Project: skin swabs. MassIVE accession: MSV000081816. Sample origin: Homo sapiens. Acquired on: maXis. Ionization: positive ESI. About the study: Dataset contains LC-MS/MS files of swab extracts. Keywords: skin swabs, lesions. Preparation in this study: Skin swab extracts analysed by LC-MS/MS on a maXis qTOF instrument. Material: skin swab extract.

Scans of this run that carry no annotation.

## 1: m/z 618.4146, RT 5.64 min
strong (>30%): 618.4160
weak (<5%): 89.0599 616.4590 133.0889 217.1110 259.1740 525.2880 307.1656 261.1232 263.1946 177.1139 540.0112 191.1347 262.1404 335.2385 167.9919 367.2121 87.0811 608.3194 291.9339 363.2195 289.9742 254.2569 259.1118 528.3934 414.9554 581.3671 290.9149 319.1801 599.3770 367.2674 380.2628 557.8206 87.0440 352.2543 616.5235

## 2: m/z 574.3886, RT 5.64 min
strong (>30%): 574.3892
weak (<5%): 176.0791 133.0854 159.0579 279.2201 572.3273 327.1558 572.4210 327.1982 558.8827 184.1956 477.1892 178.1444 201.1778 309.1955 451.1476 190.1180 217.1380 311.1456 129.0953 341.2108 555.2927 241.1430 359.1845 205.1447 177.1142 195.1201 485.7772 334.1931 535.0418 481.2694 513.2038 525.2917 335.0746

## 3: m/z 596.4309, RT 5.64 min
strong (>30%): 402.3197 596.4345
medium (5-30%): 358.2886 446.3513 552.4272 107.9707 234.1306 593.8145 314.2603 403.3121 584.0056 270.2469 399.0679 494.2731 342.0544 404.3338 454.3183 87.0456 593.3190 387.2213 341.0592 594.3781 311.2733 388.2762 530.3536 357.0553 503.3107 593.3629 359.2810 363.8306 468.2366 515.1133 329.0275 333.1933 265.1616 298.0287

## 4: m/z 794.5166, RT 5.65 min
strong (>30%): 794.5209 83.0872 792.4571
medium (5-30%): 134.0927 723.8628 791.3423 226.1027 720.1798 775.4243 228.1080 771.0144 727.3950 403.3160 501.1275 482.2623 678.4179 305.1529 463.8372 549.3181 749.9503 237.0811 399.2786 245.1318 731.9893 775.0883 374.1741 459.2955 695.2352 577.3441 271.1544 588.9204 426.3264 473.2035 722.2484 777.4052 277.0906

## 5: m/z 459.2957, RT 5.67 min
strong (>30%): 459.2906 457.2995 315.1980 142.9389 355.0826 225.1610 267.1812 457.7490 89.0588 231.2081 107.0884 253.1493 424.2810 191.1608 281.1465
medium (5-30%): 332.1892 147.1015 420.1391 317.2073 372.1690 175.1385 266.0029 378.2635 250.1842 375.3104 161.1327 177.1116 441.3438 440.3711 396.6802 457.4145 289.0056 434.2155 212.0508 264.2019 341.1776

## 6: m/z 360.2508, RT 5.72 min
strong (>30%): 315.1959 318.2994 255.2419 89.0638 301.1822 269.1482 316.1669 150.1205 297.2408 343.1673
medium (5-30%): 285.1540 224.1388 317.1984 343.2847 271.2143 282.7715 331.3162

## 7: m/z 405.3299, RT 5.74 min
strong (>30%): 405.3313 362.3223 255.2466 212.2375 256.2414
medium (5-30%): 133.0857 388.3073 327.2574 387.2491 364.3549 178.9700 363.3277 156.0592 188.1128 323.2370 341.1248 308.1561 353.2103 359.1970 228.1226 382.0288 343.2104
weak (<5%): 355.1893 290.0454 365.1669 375.2587 360.1725 344.2403

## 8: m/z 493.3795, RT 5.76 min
strong (>30%): 450.3744 493.3841
medium (5-30%): 255.2432 477.2805 323.1292 142.0646 389.2487 433.1492 473.0553 142.9418 175.1434 421.3589 189.0108 296.0418 471.1335 103.0401 491.2823 419.1864 133.0832 434.1624 401.3476 432.3398 265.1808 225.0359 238.2173 254.2461 409.0899 413.1309 195.1161 427.1159 172.9822 409.1104 413.6863 478.0002 307.0975 450.1259

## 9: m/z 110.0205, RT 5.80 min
strong (>30%): 98.5118 110.0241
medium (5-30%): 89.5094 108.5183 99.0137
weak (<5%): 85.4331

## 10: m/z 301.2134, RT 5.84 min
strong (>30%): 257.2292 147.1180 255.2124 214.1648 175.0249 283.2108 159.1206 261.0583 225.0897 165.1256 209.1118 170.1027 203.1419 299.1962 193.1196 212.2388 239.1378 256.2145 199.1481
medium (5-30%): 118.0578 283.1722 264.8273 282.6978

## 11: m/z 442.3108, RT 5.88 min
strong (>30%): 442.3155
medium (5-30%): 440.3043 354.9394 341.2299 401.1964 378.4542 244.0774 191.1819 363.1753 436.2382 133.0888 367.1347 123.1155 423.3647 383.2026 407.3658 395.3444 423.3372 219.1715 425.0180 341.1884 393.2081 247.1716 361.2518 417.2753 103.0742 309.1247 175.0987 204.1920 364.2620 267.1783
weak (<5%): 232.0835 265.1235 154.0942

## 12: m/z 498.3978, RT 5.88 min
strong (>30%): 498.3981 409.3082 413.3084 481.3728 187.1453
medium (5-30%): 482.3786 391.2986 228.1175 437.2991 488.9439 483.3188 175.1554 369.2824 235.1667 127.1516 434.1986 133.1037 455.3172 457.0261 189.1265 125.1301 126.0628 337.2580 416.1903 496.8034 350.3078 387.8784 470.3203 484.2970 175.0389 330.6537 341.1843 395.2793 323.1061 460.2330 209.1350

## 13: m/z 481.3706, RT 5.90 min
strong (>30%): 133.0842 349.1898 437.2452 479.3638 439.2888 252.0928 384.3039 117.0910 144.1054 295.1938 467.3496 229.1905 230.1263 293.1950 354.9801 481.3682 297.2644 228.2073 334.2186
medium (5-30%): 177.1190 191.0916 434.3164 273.2366 305.1607 474.3214 333.7088 261.1275 396.3547 311.2082 400.2152 418.2546 435.2319 380.1375 459.3006 217.1003 419.2382

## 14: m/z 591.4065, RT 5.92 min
strong (>30%): 591.4083
medium (5-30%): 581.8876 177.1100 133.0825 495.2625 254.1377 588.6977 320.7097 145.1196 530.3734 231.1247 584.3680 588.3499 584.8903 427.7073 589.3917 258.1040 173.1188 103.0427 117.0807 403.2261 519.1755 179.0709 330.7289 117.0564 109.1026 525.2877 221.1364 101.0749 134.0889 550.4218 159.1013 327.2042 449.8022 570.3068 433.2719

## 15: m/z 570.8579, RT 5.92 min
strong (>30%): 177.1064 199.1274 276.1557 166.0925 568.3221 207.1189 254.1422 171.0594 552.4041 523.2699 472.3616 350.1885 221.1407 145.1238 175.0962 133.0834 437.2474 288.2034 89.0595 507.2714 564.3562 562.3539 127.1471 270.2618 129.0672 229.2144 101.0575 568.4058 569.3051 500.0081 568.8947 281.0967 256.1267 305.1560 325.1258 388.2611

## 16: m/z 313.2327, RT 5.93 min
strong (>30%): 313.2347
medium (5-30%): 97.9567 226.1357 311.1622 237.1585 223.1105 284.1656 225.0422 243.2051 279.2346 263.1366 168.0943 225.1031 149.0587 283.1747 222.0844 265.1496
weak (<5%): 195.0722 257.2463

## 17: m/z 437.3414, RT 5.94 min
strong (>30%): 229.2170 437.3465 296.7320 357.1739
medium (5-30%): 253.1575 189.1640 191.1359 393.3227 215.1842 89.0591 288.9196 175.1550 430.2728 119.0889 291.2285 310.0826 363.3089 175.0945 249.0661 287.2556 293.2082 103.0713 358.1639 177.1111 229.1915 292.2871 313.1638 188.1243 394.2087 133.0912 415.1750 225.1915 393.2178 240.2411 273.2533 434.7567

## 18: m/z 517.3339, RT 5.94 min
strong (>30%): 517.3297 133.0851 426.2502
medium (5-30%): 459.3292 239.1497 509.1313 514.3395 497.8135 215.1519 483.2322 245.1378 255.2112 211.1669 499.3109 218.1052 396.1432 342.2152 212.0343 177.1128 205.1259 498.6931 313.1924 357.1709 445.2710 497.3178 341.2053 435.1562 187.1436 376.2126 427.3264 283.1601 375.1837 435.1864 444.3125 463.2303 297.1424

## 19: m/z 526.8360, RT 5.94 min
strong (>30%): 319.2234 133.0874
medium (5-30%): 511.3975 358.1734 229.2434 341.1993 233.0749 177.1095 525.3343 103.0795 298.1641 89.0625 508.3907 523.3242 177.0428 458.6548 394.2711 94.0685 276.1526 195.1162 191.1204 281.0417 435.1699 331.1733 240.2363 295.2140 87.0461 503.3028 524.4008 460.2722 391.1607 517.8267 327.1350 512.3853

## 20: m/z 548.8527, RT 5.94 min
strong (>30%): 228.1201 547.3229
medium (5-30%): 229.1186 101.0950 298.3445 167.0678 111.0432 319.2233 191.1317 538.4987 167.0906 177.1203 343.1135
weak (<5%): 519.3165 545.3892 204.1274 546.3830 261.1006 279.1827 133.0867 341.2100 377.8255 479.2441 183.1711 202.1507 427.2950 540.3060 370.7978 285.7089 297.1685 507.3049 302.2146 183.0695 328.2823 461.3175 340.2797

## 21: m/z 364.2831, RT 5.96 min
strong (>30%): 319.2231
medium (5-30%): 320.2294 267.1426 165.1285 257.2544 138.1376 230.2253 344.7220 267.2797 285.2062 218.1662 335.2780 317.2530

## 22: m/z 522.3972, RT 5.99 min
strong (>30%): 240.2312 522.3975
medium (5-30%): 241.2353 478.3711
weak (<5%): 494.4097 479.3745 212.2403 450.3896 495.4121 328.2820 514.2753 480.3765 284.2502 191.1286

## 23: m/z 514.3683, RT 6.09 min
strong (>30%): 514.3716
medium (5-30%): 471.3475 457.3309 261.1318 425.3504
weak (<5%): 393.3076 411.3269 277.2132 177.1633 189.1665 453.3242 133.0865 187.1466 163.1512 175.1459 201.1626 499.3451 233.2033 351.2990 223.1476 167.1196 205.1923 263.1452 229.1966 421.3053 439.3150 315.2310 235.1693 168.1128 485.3195 440.3588 432.7629 481.2221 285.1691 245.1600 240.1066

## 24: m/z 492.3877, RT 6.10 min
strong (>30%): 254.2470
medium (5-30%): 255.2487 492.3861 472.3367 133.0832 123.0898 435.1813 230.1588 243.1202 362.7267 89.0607 243.8190 286.0719 298.2720 254.2972 121.0646 450.7298 189.1655 490.3646 228.1178 171.0444 447.7830 478.3754 450.3773 460.2819
weak (<5%): 409.1219 244.1212 490.3119 475.3286 262.1406 151.1125 256.2531 410.1377 489.3028 87.0813 227.2014

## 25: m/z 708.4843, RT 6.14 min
strong (>30%): 708.4893
medium (5-30%): 691.4550 233.1931 133.0890 277.2179 692.4563 321.2460 177.1116 706.4680 117.0862 553.2491 147.0830
weak (<5%): 277.3315 221.1348 209.1274 234.1831 174.1224 377.2068 691.4129 183.0947 278.2182 259.1541 137.1315 345.9642 280.3052 345.1890 177.1633 119.0828 543.5733 634.9011 664.0521 264.1876 249.1748 172.1079 303.9704 417.0386

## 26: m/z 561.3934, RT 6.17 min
strong (>30%): 561.3962
medium (5-30%): 559.3948
weak (<5%): 259.2074 211.1298 129.0942 177.0936 260.9921 233.1856 466.7396 558.3719 467.3418 343.2231 313.1820 379.1194 558.4144 516.3703 509.0567 147.1016 342.0521 133.0684 133.0892 175.1078 221.1400 119.0454 305.1548 466.2606 467.3857 347.1892 471.3130 101.1002 193.1172 243.1550 403.2440 227.1206 274.1578 341.1929

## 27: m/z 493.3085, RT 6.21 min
strong (>30%): 493.3121
medium (5-30%): 89.0631 205.1449 381.1901 254.2496
weak (<5%): 87.0477 135.1189 421.2083 147.0987 85.0669 292.2309 124.0804 267.1883 244.1253 315.1713 235.1614 253.2386 484.3257 134.0855 271.1625 448.3626 273.2377 216.8643 372.1657 417.2113 363.1949 255.0294 475.3132 390.2810 374.1580 473.3418 229.2149 450.1752 491.4362

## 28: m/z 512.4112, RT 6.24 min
strong (>30%): 495.3897 512.4184 133.0874 321.2424
medium (5-30%): 251.1914 174.9965 451.0749 399.2645 227.1991 191.1319 497.1656 229.2160 89.0679 125.0007 255.0835 360.2034 503.9484 205.1073 453.2755 87.0436 335.2716 315.0892 467.9623 131.0681 101.0623 228.1996 133.1122 303.8607 431.3170 377.2071 429.3188 287.2515 217.2100 292.2391 176.1219 177.1098

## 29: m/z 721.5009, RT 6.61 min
strong (>30%): 721.5076
medium (5-30%): 719.4987
weak (<5%): 718.5123 305.2491 131.0741 228.1207 306.2630 522.2964 521.2998 717.5693 196.1328 249.1119 121.0652 582.6981 642.7020 513.4871 226.1034 191.1330 261.2246 260.1250 391.2957 647.8320 274.2489 291.2393 483.9472 718.0900 620.2593 520.4062 132.1155 175.1013 253.1579 345.2054 509.2014 145.1176 695.9533 549.3220

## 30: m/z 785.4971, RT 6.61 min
strong (>30%): 785.5044
weak (<5%): 782.5562 391.1910 783.4415 489.8331 685.3641 315.1778 783.5508 726.4665 781.6074 783.9913 293.2110 528.3221 651.4312 89.0598 259.2423 201.1325 375.2166 725.4463 287.2585 478.9198 523.2691 197.0682 783.4904 287.1508 686.4117 305.2188 552.2892 633.8149 778.9973 305.2477 564.2425 747.6208 758.9738 781.5083 741.9777
